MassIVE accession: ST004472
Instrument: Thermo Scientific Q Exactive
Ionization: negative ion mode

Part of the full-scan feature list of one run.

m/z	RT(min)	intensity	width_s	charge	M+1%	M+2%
144.914	7.39	4.0e4	26	-	-	-
70.965	7.41	1.4e5	27	-	-	-
463.655	7.41	1.0e5	27	-	-	-
943.343	7.41	7.2e4	19	-	-	-
781.008	7.41	6.6e4	33	-	-	-
925.011	7.41	6.3e4	20	-	-	-
925.677	7.41	6.0e4	34	-	-	-
352.989	7.44	2.4e5	30	-	-	-
406.991	7.44	1.5e5	26	-	-	-
141.029	7.44	1.4e5	30	-	-	-
408.655	7.44	1.1e5	27	-	-	-
424.991	7.44	6.2e4	26	-	-	-
468.980	7.44	6.1e4	32	-	-	-
694.667	7.46	4.5e5	29	-	-	-
436.488	7.46	4.3e5	29	-	-	-
275.481	7.46	2.7e5	26	-	-	-
434.490	7.46	2.3e5	29	-	-	-
552.659	7.46	1.9e5	30	-	-	-
692.670	7.46	1.9e5	27	-	-	-
425.657	7.46	1.5e5	23	-	-	-
405.992	7.46	1.5e5	30	-	-	-
542.494	7.46	1.4e5	29	-	-	-
765.337	7.46	1.4e5	13	-	-	-
640.332	7.46	1.4e5	23	-	-	-
496.327	7.46	1.3e5	29	-	-	-
447.318	7.46	1.2e5	27	-	-	-
410.652	7.46	1.2e5	26	-	-	-
837.505	7.46	1.2e5	26	-	-	-
659.997	7.46	1.2e5	27	-	-	-
802.669	7.46	1.2e5	27	-	-	-
386.480	7.46	1.1e5	29	-	-	-
640.998	7.46	1.1e5	29	-	-	-
439.483	7.46	1.1e5	17	-	-	-
518.987	7.46	1.1e5	30	-	-	-
493.485	7.46	1.1e5	29	1	41	-
785.667	7.46	1.1e5	29	-	-	-
801.339	7.46	1.0e5	27	-	-	-
483.319	7.46	1.0e5	23	-	-	-
599.491	7.46	9.0e4	36	-	-	-
871.343	7.46	8.6e4	20	-	-	-
143.970	7.46	8.6e4	30	-	-	-
589.326	7.46	8.6e4	27	-	-	-
390.987	7.46	8.5e4	16	-	-	-
464.320	7.46	8.5e4	26	-	-	-
486.495	7.46	7.7e4	30	-	-	-
201.967	7.46	7.2e4	33	-	-	-
839.503	7.46	6.2e4	30	-	-	-
657.335	7.46	5.8e4	30	-	-	-
603.664	7.46	5.5e4	23	-	-	-
891.507	7.46	4.9e4	11	-	-	-
694.001	7.49	3.7e5	30	1	24	106
488.492	7.49	3.6e5	30	-	-	-
110.917	7.49	3.5e5	29	-	-	-
252.973	7.49	3.3e5	30	-	-	-
693.336	7.49	3.3e5	29	1	26	-
516.658	7.49	3.0e5	29	-	-	-
427.654	7.49	3.0e5	26	-	-	-
783.005	7.49	2.5e5	11	-	-	-
551.993	7.49	2.4e5	27	-	-	-
380.489	7.49	2.1e5	29	-	-	-
553.324	7.49	2.0e5	27	-	-	-
446.653	7.49	1.9e5	27	-	-	-
428.985	7.49	1.8e5	29	-	-	-
359.978	7.49	1.7e5	30	-	-	-
501.653	7.49	1.6e5	27	-	-	-
178.949	7.49	1.5e5	36	-	-	-
543.492	7.49	1.5e5	30	-	-	-
304.978	7.49	1.5e5	30	-	-	-
307.974	7.49	1.5e5	30	-	-	-
766.003	7.49	1.4e5	29	-	-	-
550.662	7.49	1.4e5	26	-	-	-
659.330	7.49	1.3e5	27	-	-	-
481.988	7.49	1.3e5	27	-	-	-
479.991	7.49	1.2e5	16	-	-	-
479.325	7.49	1.2e5	14	-	-	-
176.952	7.49	1.1e5	36	-	-	-
514.660	7.49	1.1e5	26	3	151	-
568.995	7.49	1.0e5	30	-	-	-
660.662	7.49	1.0e5	27	-	-	-
782.340	7.49	1.0e5	27	-	-	-
836.507	7.49	9.8e4	29	-	-	-
430.316	7.49	9.6e4	16	-	-	-
196.973	7.49	9.5e4	32	-	-	-
676.334	7.49	8.8e4	29	-	-	-
606.328	7.49	8.7e4	29	-	-	-
164.035	7.49	8.7e4	11	-	-	-
729.336	7.49	8.6e4	27	-	-	-
328.983	7.49	8.4e4	23	-	-	-
800.673	7.49	8.1e4	29	-	-	-
549.996	7.49	7.9e4	34	-	-	-
643.660	7.49	7.5e4	27	-	-	-
587.328	7.49	7.1e4	26	-	-	-
698.661	7.49	6.9e4	32	-	-	-
392.984	7.49	6.8e4	10	-	-	-
254.970	7.49	6.4e4	30	-	-	-
834.676	7.49	6.4e4	30	3	151	-
392.318	7.49	6.1e4	24	-	-	-
804.001	7.49	5.9e4	29	-	-	-
696.997	7.49	5.6e4	23	-	-	-
478.660	7.49	5.4e4	11	-	-	-
978.679	7.49	5.4e4	24	-	-	-
607.658	7.49	5.1e4	16	-	-	-
623.329	7.49	5.1e4	21	-	-	-
112.914	7.49	4.5e4	20	-	-	-
350.994	7.49	4.5e4	49	-	-	-
165.078	7.49	4.4e4	7	-	-	-
870.678	7.49	4.3e4	29	-	-	-
589.992	7.49	4.3e4	10	-	-	-
462.489	7.49	4.2e4	10	-	-	-
203.042	7.49	4.1e4	19	-	-	-
497.659	7.51	4.3e5	29	1	20	-
437.486	7.51	3.5e5	29	-	-	-
426.988	7.51	2.9e5	26	-	-	-
496.993	7.51	2.7e5	29	-	-	-
500.987	7.51	2.4e5	29	-	-	-
730.002	7.51	1.4e5	24	1	57	81
429.650	7.51	1.2e5	26	-	-	-
443.324	7.51	1.1e5	26	-	-	-
482.653	7.51	9.9e4	20	-	-	-
872.674	7.51	9.0e4	30	-	-	-
355.484	7.51	8.9e4	26	-	-	-
678.996	7.51	8.3e4	29	-	-	-
917.508	7.51	6.6e4	14	1	76	-
249.977	7.51	5.8e4	24	-	-	-
358.480	7.51	5.7e4	24	-	-	-
980.012	7.51	5.2e4	30	-	-	-
540.496	7.51	5.0e4	30	-	-	-
408.988	7.53	4.5e5	30	-	-	-
490.489	7.53	4.5e5	30	-	-	-
384.483	7.53	4.4e5	29	-	-	-
410.985	7.53	4.1e5	30	-	-	-
302.981	7.53	3.7e5	29	-	-	-
146.967	7.53	3.5e5	30	-	-	-
491.488	7.53	3.5e5	29	-	-	-
696.664	7.53	3.0e5	29	-	-	-
445.321	7.53	2.9e5	26	-	-	-
276.479	7.53	2.7e5	27	-	-	-
444.656	7.53	2.7e5	26	-	-	-
517.323	7.53	2.7e5	27	-	-	-
492.486	7.53	2.5e5	29	-	-	-
438.485	7.53	2.4e5	30	-	-	-
836.674	7.53	2.3e5	27	3	107	-
445.987	7.53	2.3e5	29	-	-	-
326.487	7.53	2.2e5	30	-	-	-
480.657	7.53	2.1e5	26	-	-	-
551.327	7.53	1.8e5	27	-	-	-
783.671	7.53	1.8e5	10	-	-	-
277.478	7.53	1.7e5	27	-	-	-
518.654	7.53	1.7e5	10	-	-	-
513.995	7.53	1.7e5	32	-	-	-
553.990	7.53	1.5e5	29	-	-	-
409.320	7.53	1.5e5	23	-	-	-
658.665	7.53	1.3e5	29	-	-	-
697.995	7.53	1.3e5	29	-	-	-
462.324	7.53	1.2e5	23	-	-	-
459.994	7.53	1.2e5	27	-	-	-
554.656	7.53	1.1e5	26	-	-	-
360.977	7.53	1.1e5	32	-	-	-
587.994	7.53	1.1e5	27	-	-	-
692.004	7.53	1.0e5	29	1	43	-
391.653	7.53	9.8e4	26	-	-	-
677.665	7.53	9.4e4	11	-	-	-
411.317	7.53	9.3e4	10	-	-	-
874.006	7.53	9.0e4	27	-	-	-
658.000	7.53	8.8e4	33	-	-	-
604.997	7.53	8.6e4	24	-	-	-
926.342	7.53	8.4e4	30	-	-	-
571.991	7.53	8.3e4	30	-	-	-
588.660	7.53	8.2e4	36	-	-	-
675.667	7.53	7.7e4	26	-	-	-
546.488	7.53	7.6e4	29	-	-	-
461.658	7.53	7.5e4	16	-	-	-
661.329	7.53	7.5e4	24	-	-	-
278.476	7.53	7.4e4	29	-	-	-
231.953	7.53	6.9e4	32	-	-	-
442.658	7.53	6.2e4	20	-	-	-
732.665	7.53	6.1e4	17	-	-	-
820.337	7.53	6.0e4	21	-	-	-
691.339	7.53	6.0e4	27	-	-	-
875.338	7.53	5.9e4	20	-	-	-
273.484	7.53	5.7e4	26	-	-	-
693.668	7.53	5.7e4	27	-	-	-
944.676	7.53	5.6e4	23	3	153	-
624.661	7.53	5.1e4	11	-	-	-
585.998	7.53	4.9e4	13	-	-	-
387.479	7.53	4.5e4	14	-	-	-
661.994	7.53	4.3e4	23	-	-	-
946.673	7.53	4.0e4	19	-	-	-
385.482	7.56	2.4e5	29	-	-	-
158.082	7.56	1.8e5	12	-	-	-
140.923	7.56	1.4e5	23	-	-	-
70.927	7.56	1.3e5	23	-	-	-
222.077	7.56	1.2e5	7	-	-	-
944.010	7.56	1.1e5	39	1	78	99
159.085	7.56	1.0e5	27	-	-	-
141.030	7.56	9.8e4	32	-	-	-
72.923	7.56	9.5e4	33	-	-	-
834.011	7.56	8.6e4	30	-	-	-
764.672	7.56	7.7e4	29	-	-	-
502.319	7.56	7.5e4	27	-	-	-
567.997	7.56	7.0e4	32	-	-	-
89.942	7.56	6.7e4	13	-	-	-
183.999	7.56	6.3e4	42	-	-	-
171.004	7.56	5.2e4	23	-	-	-
133.052	7.56	4.3e4	50	-	-	-
680.328	7.56	4.3e4	17	-	-	-
839.669	7.56	4.2e4	7	-	-	-
329.092	7.58	1.8e5	14	-	-	-
195.889	7.58	8.8e4	21	-	-	-
112.999	7.58	8.1e4	29	-	-	-
572.989	7.58	6.7e4	24	-	-	-
144.066	7.58	6.3e4	26	-	-	-
229.956	7.58	5.7e4	26	-	-	-
108.029	7.58	5.7e4	40	-	-	-
131.035	7.58	5.4e4	50	-	-	-
257.925	7.58	4.9e4	40	-	-	-
118.001	7.58	3.9e4	36	-	-	-
258.921	7.60	2.0e5	39	-	-	-
222.010	7.60	4.4e4	19	-	-	-
312.908	7.63	1.4e5	53	-	-	-
314.905	7.63	7.0e4	49	-	-	-
182.002	7.63	7.0e4	47	-	-	-
237.003	7.63	6.2e4	127	-	-	-
79.939	7.63	4.9e4	6	-	-	-
77.015	7.65	2.2e5	53	-	-	-
157.061	7.65	4.4e4	12	-	-	-
96.922	7.68	1.9e5	56	-	-	-
146.866	7.68	1.8e5	37	-	-	-
130.889	7.68	1.5e5	13	-	-	-
128.892	7.68	1.5e5	13	-	-	-
158.870	7.68	1.4e5	13	-	-	-
88.004	7.68	1.0e5	51	-	-	-
286.912	7.68	9.6e4	12	-	-	-
252.941	7.68	9.4e4	36	-	-	-
365.011	7.68	7.1e4	9	-	-	-
132.886	7.68	5.3e4	10	-	-	-
110.899	7.68	5.2e4	46	-	-	-
174.964	7.68	5.1e4	6	-	-	-
254.938	7.68	5.0e4	13	-	-	-
162.866	7.68	4.3e4	7	-	-	-
243.062	7.70	2.3e5	7	-	-	-
220.971	7.70	1.4e5	28	-	-	-
160.867	7.70	8.7e4	10	-	-	-
222.990	7.70	7.5e4	10	-	-	-
222.968	7.70	6.6e4	14	-	-	-
148.863	7.70	6.4e4	32	-	-	-
138.860	7.70	6.1e4	68	-	-	-
217.061	7.70	4.5e4	27	-	-	-
330.919	7.73	4.5e5	20	1	22	42
150.056	7.73	4.5e5	17	1	8	-
128.999	7.73	3.9e5	17	-	-	-
204.043	7.73	3.7e5	14	-	-	-
276.977	7.73	3.5e5	9	1	16	42
96.970	7.73	3.1e5	89	-	-	-
287.034	7.73	3.0e5	7	-	-	-
130.996	7.73	2.5e5	17	-	-	-
130.957	7.73	2.0e5	46	-	-	-
263.063	7.73	2.0e5	12	-	-	-
166.051	7.73	1.9e5	20	-	-	-
144.869	7.73	1.9e5	33	-	-	-
329.081	7.73	1.8e5	9	-	-	-
323.011	7.73	1.6e5	10	-	-	-
144.045	7.73	1.5e5	47	-	-	-
132.900	7.73	1.3e5	84	-	-	-
98.967	7.73	1.3e5	84	-	-	-
182.057	7.73	1.1e5	26	-	-	-
329.922	7.73	1.0e5	22	-	-	-
137.892	7.73	9.5e4	71	-	-	-
132.954	7.73	9.4e4	45	-	-	-
151.062	7.73	9.3e4	16	-	-	-
94.030	7.73	9.3e4	29	-	-	-
159.905	7.73	8.4e4	12	-	-	-
275.981	7.73	8.3e4	10	-	-	-
291.013	7.73	8.1e4	7	-	-	-
122.024	7.73	7.8e4	89	-	-	-
306.057	7.73	7.3e4	6	-	-	-
300.968	7.73	7.3e4	13	-	-	-
286.038	7.73	7.0e4	9	-	-	-
152.035	7.73	6.9e4	153	-	-	-
265.060	7.73	6.4e4	10	-	-	-
159.025	7.73	6.1e4	42	-	-	-
265.037	7.73	5.7e4	7	-	-	-
123.857	7.73	5.5e4	12	-	-	-
145.040	7.73	5.1e4	70	-	-	-
371.104	7.73	5.1e4	16	-	-	-
194.045	7.73	5.0e4	19	-	-	-
325.008	7.73	4.9e4	9	-	-	-
137.986	7.73	4.9e4	19	-	-	-
120.045	7.73	4.7e4	33	-	-	-
208.845	7.73	4.6e4	36	-	-	-
111.031	7.73	4.5e4	30	-	-	-
328.085	7.73	4.3e4	6	-	-	-
273.047	7.73	4.2e4	12	-	-	-
168.044	7.73	4.2e4	9	-	-	-
162.842	7.73	4.0e4	16	-	-	-
160.040	7.73	4.0e4	39	-	-	-
322.014	7.73	3.9e4	7	-	-	-
187.039	7.75	4.2e5	16	-	-	-
101.061	7.75	4.0e5	103	-	-	-
74.023	7.75	3.9e5	27	-	-	-
220.030	7.75	3.4e5	20	-	-	-
135.894	7.75	2.8e5	87	-	-	-
146.024	7.75	2.5e5	111	-	-	-
121.032	7.75	2.2e5	27	-	-	-
188.023	7.75	2.1e5	14	-	-	-
89.043	7.75	2.1e5	23	-	-	-
233.044	7.75	1.9e5	14	-	-	-
123.048	7.75	1.7e5	41	-	-	-
302.066	7.75	1.7e5	7	-	-	-
134.036	7.75	1.4e5	51	-	-	-
189.036	7.75	1.4e5	14	-	-	-
227.023	7.75	1.2e5	16	-	-	-
331.149	7.75	8.7e4	22	-	-	-
209.057	7.75	8.1e4	9	-	-	-
118.969	7.75	7.7e4	82	-	-	-
123.946	7.75	7.2e4	33	-	-	-
231.065	7.75	6.8e4	9	-	-	-
375.114	7.75	6.7e4	9	-	-	-
235.042	7.75	5.6e4	14	-	-	-
304.063	7.75	5.5e4	9	-	-	-
223.038	7.75	5.3e4	19	-	-	-
221.139	7.75	5.2e4	19	-	-	-
132.993	7.75	4.8e4	12	-	-	-
242.078	7.75	4.7e4	26	-	-	-
110.024	7.75	4.3e4	51	-	-	-
145.050	7.75	4.2e4	29	-	-	-
223.028	7.77	3.3e5	17	-	-	-
225.026	7.77	3.0e5	20	-	-	-
329.152	7.77	3.0e5	22	-	-	-
105.038	7.77	2.0e5	54	-	-	-
152.883	7.77	1.3e5	36	-	-	-
117.038	7.77	8.5e4	25	-	-	-
89.035	7.77	7.1e4	22	-	-	-
186.040	7.77	4.6e4	10	-	-	-
229.098	7.77	4.2e4	9	-	-	-
217.030	7.77	4.2e4	20	-	-	-
138.056	7.80	1.3e5	14	-	-	-
108.045	7.80	5.3e4	23	-	-	-
244.916	7.80	4.0e4	26	-	-	-
130.087	7.82	3.7e5	83	-	-	-
171.139	7.82	2.9e5	326	-	-	-
171.831	7.82	2.9e5	13	-	-	-
86.025	7.82	1.0e5	114	-	-	-
282.984	7.82	6.6e4	22	-	-	-
165.050	7.82	4.3e4	50	-	-	-
173.093	7.82	4.2e4	16	-	-	-
100.022	7.82	3.9e4	10	-	-	-
138.019	7.85	3.5e5	127	-	-	-
143.107	7.85	3.3e5	326	1	10	-
207.047	7.85	2.6e5	47	-	-	-
175.001	7.85	1.7e5	35	-	-	-
261.067	7.85	1.7e5	26	-	-	-
218.935	7.85	1.3e5	12	-	-	-
150.886	7.85	1.2e5	39	-	-	-
173.829	7.85	1.0e5	23	-	-	-
227.201	7.85	8.6e4	145	-	-	-
122.061	7.85	7.3e4	17	-	-	-
123.858	7.85	6.6e4	39	-	-	-
213.051	7.85	6.0e4	26	-	-	-
330.155	7.85	5.7e4	20	-	-	-
246.913	7.85	5.6e4	25	-	-	-
193.910	7.85	5.3e4	84	-	-	-
188.954	7.85	5.1e4	22	-	-	-
317.058	7.85	4.8e4	20	-	-	-
327.181	7.85	4.4e4	35	-	-	-
220.929	7.85	4.3e4	25	-	-	-
297.014	7.85	4.1e4	19	-	-	-
120.987	7.85	3.9e4	50	-	-	-
219.175	7.87	1.1e5	87	-	-	-
156.998	7.87	9.6e4	112	-	-	-
236.063	7.87	7.0e4	39	-	-	-
250.048	7.87	6.5e4	26	-	-	-
319.055	7.87	6.3e4	20	-	-	-
231.062	7.87	5.2e4	10	-	-	-
186.957	7.87	4.9e4	22	-	-	-
114.897	7.87	4.8e4	50	-	-	-
280.987	7.87	4.7e4	23	-	-	-
252.045	7.87	4.4e4	26	-	-	-
340.943	7.87	4.3e4	22	-	-	-
135.050	7.87	3.9e4	107	-	-	-
87.045	7.89	2.8e5	124	-	-	-
143.071	7.89	8.8e4	84	-	-	-
139.984	7.89	7.6e4	7	-	-	-
156.018	7.89	7.6e4	28	-	-	-
310.973	7.89	4.9e4	38	-	-	-
154.880	7.89	3.8e4	39	-	-	-
122.033	7.92	2.1e5	125	-	-	-
98.025	7.92	1.9e5	101	-	-	-
85.999	7.92	1.4e5	108	-	-	-
96.009	7.92	6.3e4	114	-	-	-
103.022	7.92	5.9e4	46	-	-	-
92.025	7.92	3.8e4	80	-	-	-
129.092	7.94	1.6e5	127	-	-	-
252.978	7.94	1.1e5	36	-	-	-
219.141	7.94	9.6e4	12	-	-	-
118.030	7.94	8.9e4	111	-	-	-
71.013	7.94	7.8e4	112	-	-	-
293.028	7.94	6.8e4	31	-	-	-
123.946	7.94	6.0e4	12	-	-	-
204.046	7.94	4.9e4	57	-	-	-
